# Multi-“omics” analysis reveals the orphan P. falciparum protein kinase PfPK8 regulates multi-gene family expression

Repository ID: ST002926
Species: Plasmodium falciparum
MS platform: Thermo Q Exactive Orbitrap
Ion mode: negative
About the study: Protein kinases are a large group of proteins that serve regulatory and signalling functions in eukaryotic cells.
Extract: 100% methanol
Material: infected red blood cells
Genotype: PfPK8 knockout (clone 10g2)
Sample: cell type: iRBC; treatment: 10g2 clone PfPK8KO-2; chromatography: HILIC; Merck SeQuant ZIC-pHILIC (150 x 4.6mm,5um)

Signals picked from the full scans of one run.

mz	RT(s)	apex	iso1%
475.247	588	1.2e5	-
99.045	588	6.3e4	-
864.567	589	2.1e5	-
317.126	590	1.9e5	-
238.127	590	1.5e5	-
237.038	591	2.8e5	-
301.088	591	2.4e5	-
117.056	591	5.4e4	-
481.161	591	3.3e5	-
475.164	591	2.7e5	-
185.082	591	5.9e4	-
127.897	591	5.7e4	-
357.090	593	9.7e4	-
106.981	593	5.5e4	-
691.431	594	3.3e5	-
917.599	594	1.6e5	-
743.544	594	5.2e4	-
131.091	595	1.2e5	-
398.204	595	1.1e5	-
370.233	595	6.5e4	-
609.318	596	2.0e5	-
128.032	596	1.3e5	-
112.979	596	1.2e5	-
236.994	598	1.0e5	-
259.129	599	1.3e5	-
103.999	601	6.2e4	-
143.035	601	5.8e4	-
135.945	601	5.3e4	-
185.106	602	1.9e5	-
655.286	602	1.5e5	-
226.164	602	1.0e5	-
475.263	603	2.1e5	-
112.994	603	1.8e5	-
219.175	603	6.3e4	-
87.045	603	5.9e4	-
201.114	603	5.8e4	-
369.250	603	5.6e4	-
119.050	603	5.5e4	-
247.093	604	3.7e5	-
257.151	605	1.8e5	-
114.056	605	1.7e5	-
499.169	605	1.0e5	-
370.234	605	6.2e4	-
335.069	605	6.1e4	-
136.040	605	1.1e5	-
954.389	605	5.8e4	-
654.285	606	3.9e5	-
1189.989	606	1.4e5	-
128.024	606	1.1e5	-
238.057	606	5.0e4	-
382.173	607	1.4e5	-
136.029	607	1.3e5	-
487.306	608	1.5e5	-
364.819	608	1.2e5	-
233.154	609	1.4e5	-
547.734	610	1.7e5	-
135.044	610	1.2e5	-
187.097	611	5.6e4	-
91.022	611	4.8e4	-
374.132	612	1.7e5	-
128.041	613	6.5e4	-
169.098	614	1.4e5	-
173.045	614	6.6e4	-
275.047	615	1.4e5	-
126.020	616	1.7e5	-
185.112	616	1.1e5	-
499.170	617	5.4e4	-
125.900	618	3.4e5	-
609.318	618	2.0e5	-
112.977	618	1.6e5	-
112.992	618	6.9e4	-
134.865	618	6.2e4	-
91.040	619	1.4e5	-
382.173	619	1.3e5	-
176.002	622	8.2e4	-
93.973	623	2.8e5	-
106.981	624	1.6e5	-
241.091	625	2.1e5	-
384.144	625	9.2e4	-
123.902	626	4.8e5	-
475.118	626	4.7e5	-
221.081	626	1.6e5	-
954.391	626	8.9e4	-
185.106	627	1.1e5	-
953.388	629	4.0e5	-
93.973	630	4.0e5	-
136.007	630	3.7e5	-
112.981	631	1.4e5	-
106.981	631	1.2e5	-
417.199	632	2.9e5	-
479.187	632	1.6e5	-
118.799	632	8.9e4	-
93.973	633	3.3e5	-
1189.989	635	2.6e5	-
112.977	636	1.3e5	-
441.167	637	1.6e5	-
134.865	639	5.5e4	-
236.999	640	1.2e5	-
463.260	640	5.2e4	-
279.233	641	1.0e5	-
655.299	642	8.1e4	-
607.350	642	7.8e4	-
281.249	643	1.6e5	-
624.337	643	8.0e4	-
185.105	643	7.8e4	-
100.985	644	9.6e4	-
373.172	644	8.4e4	-
637.350	644	7.1e4	-
211.145	644	5.7e4	-
735.270	645	3.5e5	33
513.146	645	2.5e5	21
495.250	645	7.3e4	-
473.208	645	6.0e4	-
1211.465	645	5.2e4	-
705.424	645	5.1e4	-
448.180	645	2.5e5	-
171.139	645	1.4e5	-
419.171	645	9.4e4	-
918.600	645	6.7e4	-
99.045	645	6.1e4	-
568.266	645	5.9e4	-
497.227	647	1.9e5	32
623.334	647	1.7e5	-
609.316	647	1.3e5	44
512.203	647	7.1e4	-
692.431	647	6.2e4	-
214.833	647	5.9e4	-
608.336	647	5.4e4	-
117.056	647	5.2e4	-
319.037	647	4.9e4	-
154.088	647	4.8e4	-
275.047	647	1.8e5	-
113.036	647	9.1e4	-
335.069	647	8.1e4	-
513.209	647	5.8e4	-
743.271	647	5.7e4	-
471.177	648	1.9e5	25
676.334	648	1.0e5	29
554.251	648	9.7e4	31
658.265	648	9.4e4	43
449.182	648	7.2e4	-
516.331	648	5.8e4	-
101.736	648	5.0e4	-
421.167	648	4.8e4	-
757.253	648	4.8e4	-
505.172	649	2.4e5	21
185.082	649	5.8e4	-
187.098	650	1.4e5	11
226.165	650	1.2e5	-
527.154	650	5.3e4	-
227.140	650	4.9e4	-
114.936	651	3.8e5	-
420.164	651	1.8e5	-
213.161	651	1.7e5	-
260.077	651	8.6e4	-
299.066	651	7.5e4	-
274.104	651	7.3e4	-
289.056	651	6.0e4	-
448.230	651	4.9e4	-
157.025	652	4.1e5	9
316.152	652	3.9e5	15
741.498	652	2.2e5	-
399.250	652	1.9e5	-
96.970	652	1.5e5	-
279.099	652	1.2e5	-
330.167	652	1.2e5	25
642.254	652	8.4e4	34
122.976	652	7.4e4	-
212.835	652	6.3e4	-
835.534	652	5.1e4	-
140.986	652	5.1e4	-
367.224	652	5.0e4	-
144.067	653	1.7e5	-
544.289	653	7.4e4	37
717.529	654	1.3e5	-
130.100	654	1.1e5	-
461.204	654	7.7e4	-
364.163	654	6.4e4	-
228.099	654	4.8e4	-
190.583	655	2.0e5	22
87.045	655	6.0e4	-
405.158	655	5.2e4	-
143.071	656	7.7e4	-
426.137	656	6.2e4	-
873.670	656	4.7e4	-
130.097	657	1.0e5	-
420.130	657	7.0e4	-
404.156	658	2.8e5	-
112.993	658	1.3e5	-
127.040	659	1.6e5	9
730.539	659	4.8e4	-
130.051	660	5.6e4	-
389.168	660	5.0e4	-
219.099	661	1.5e5	8
437.168	662	4.1e5	24
875.685	662	5.8e4	-
159.078	663	2.1e5	-
201.113	663	5.0e4	-
227.104	664	1.1e5	-
245.114	665	4.0e5	12
396.188	666	8.9e4	24
103.015	667	8.2e4	-
152.996	667	5.5e4	-
570.243	668	5.7e4	-
391.571	668	5.0e4	-
293.114	669	1.0e5	-
267.096	669	4.9e4	-
189.088	670	3.0e5	-
116.960	670	1.5e5	-
112.975	670	1.0e5	-
105.936	670	6.5e4	-
88.040	670	6.4e4	-
784.150	671	2.2e5	39
165.570	671	1.4e5	-
423.152	671	9.0e4	-
296.136	672	2.3e5	15
354.129	673	1.4e5	17
94.980	674	1.7e5	-
467.324	674	5.5e4	-
314.136	674	5.4e4	-
130.078	676	1.2e5	-
352.064	676	7.0e4	-
215.093	676	6.9e4	-
400.253	676	5.1e4	-
112.994	677	1.5e5	-
513.210	678	3.3e5	26
242.078	678	5.9e4	-
241.156	679	2.1e5	16
193.072	680	8.1e4	-
130.101	681	6.3e4	-
251.065	681	5.9e4	-
369.251	682	1.2e5	19
207.075	682	1.1e5	-
229.156	682	6.5e4	-
426.192	682	5.4e4	-
143.083	683	1.8e5	-
171.078	683	1.4e5	-
679.503	683	9.0e4	-
269.076	683	8.9e4	-
241.217	683	7.8e4	-
423.186	683	4.9e4	-
112.994	684	1.6e5	-
130.098	684	9.3e4	-
215.126	684	4.9e4	-
112.979	685	1.0e5	-
672.336	685	6.7e4	42
893.608	686	8.4e4	49
637.430	686	4.8e4	45
260.089	687	3.0e5	12
353.158	687	2.2e5	17
112.975	688	9.1e4	-
469.205	688	6.6e4	-
105.019	689	6.4e4	-
653.331	691	8.4e4	43
667.440	691	7.4e4	39
116.929	691	6.0e4	-
177.041	692	8.8e4	-
214.145	692	5.6e4	-
127.897	692	5.6e4	-
203.103	693	4.8e4	-
534.197	694	9.5e4	-
444.210	695	1.9e5	25
414.170	695	1.3e5	-
112.979	695	1.0e5	-
429.155	695	7.7e4	-
225.065	696	4.1e5	13
241.039	696	1.2e5	-
265.057	697	7.7e4	-
245.114	699	2.8e5	8
112.994	699	1.3e5	-
216.099	701	8.0e4	-
167.058	702	7.1e4	-
389.167	704	6.3e4	-
496.216	705	7.6e4	30
100.986	707	2.7e5	-
112.977	707	1.5e5	-
445.699	707	1.3e5	49
296.797	707	1.2e5	46
253.086	708	3.4e5	9
892.406	708	2.2e5	48
855.365	708	8.4e4	56
144.976	709	1.1e5	-
617.355	709	7.5e4	-
242.078	710	4.3e5	10
110.036	711	8.7e4	-
264.060	711	5.8e4	-
378.098	712	2.2e5	-
718.306	712	2.1e5	41
246.109	712	7.8e4	-
473.311	712	5.8e4	-
121.030	713	3.0e5	-
233.066	713	1.1e5	-
173.082	713	8.9e4	-
247.081	713	8.4e4	-
204.913	713	5.0e4	-
181.072	714	3.4e5	-
287.052	714	2.8e5	12
206.087	714	5.6e4	-
184.968	714	5.2e4	-
188.939	714	4.9e4	-
337.104	715	1.2e5	23
206.047	716	6.9e4	-
326.119	716	5.1e4	-
291.121	716	4.9e4	-
160.949	717	8.7e4	-
168.050	717	7.2e4	-
378.134	717	6.7e4	-
358.649	717	6.6e4	-
91.022	717	5.6e4	-
359.157	718	1.5e5	19
112.993	718	1.3e5	-
122.968	719	9.9e4	-
121.041	719	5.4e4	-
152.018	721	8.4e4	-
199.805	722	4.7e5	-
118.952	724	4.9e4	-
251.115	725	4.8e5	12
112.974	725	8.7e4	-
197.808	726	3.1e5	-
195.811	726	2.1e5	-
199.805	726	1.6e5	-
92.928	726	1.2e5	-
224.013	726	5.6e4	-
808.119	728	1.5e5	30
403.556	728	8.7e4	32
201.077	729	6.5e4	-
185.105	730	4.9e4	-
504.210	731	1.7e5	32
96.962	731	7.1e4	-
531.255	733	1.3e5	38
245.114	734	3.4e5	10
216.099	734	1.6e5	-
757.424	734	1.5e5	36
140.919	734	7.2e4	-
211.001	735	9.3e4	-
303.933	735	5.3e4	-
112.977	737	2.1e5	-
112.996	737	1.2e5	-
98.960	737	9.6e4	-
142.917	737	9.4e4	-
241.094	737	2.0e5	-
290.088	737	1.1e5	-
169.834	737	1.1e5	-
256.059	737	1.0e5	-
167.837	737	8.2e4	-
171.832	737	6.6e4	-
286.188	737	5.9e4	-
213.186	737	4.9e4	-
713.345	737	4.8e4	-
188.016	738	9.4e4	-
406.210	738	5.5e4	-
642.347	738	4.8e4	-
389.168	739	4.4e5	21
94.925	739	4.2e5	-
421.211	739	3.9e5	-
186.019	739	2.4e5	-
483.319	739	6.0e4	-
405.109	739	5.3e4	-
141.031	740	6.4e4	-
729.468	740	4.8e4	-
335.113	741	1.3e5	-
276.109	741	1.1e5	-
136.878	741	7.2e4	-
223.991	741	5.5e4	-
554.221	741	4.8e4	-
299.136	742	2.1e5	18
303.084	742	2.0e5	-
164.048	742	1.9e5	-
717.474	742	1.3e5	13
161.046	742	1.1e5	-
244.119	742	1.0e5	-
138.875	742	9.7e4	-
221.994	742	9.2e4	-
191.056	742	8.9e4	-
298.116	742	8.3e4	-
337.109	742	5.8e4	-
435.227	743	2.9e5	-
258.135	743	1.5e5	-
207.054	743	8.1e4	-
491.308	743	7.4e4	-
519.296	743	4.8e4	-
96.976	744	3.6e5	-
277.132	744	1.8e5	-
503.301	744	1.1e5	-
116.080	744	7.4e4	-
487.381	744	5.9e4	-
278.116	744	5.3e4	-
212.057	744	4.9e4	-
171.078	745	4.0e5	6
386.238	745	1.8e5	-
303.002	745	1.2e5	-
313.042	745	1.2e5	-
293.128	745	9.6e4	-
166.046	745	8.3e4	-
407.224	745	7.5e4	-
399.189	745	7.1e4	-
254.090	745	6.7e4	-
312.086	745	5.8e4	-
187.061	745	5.3e4	-
261.138	746	4.5e5	15
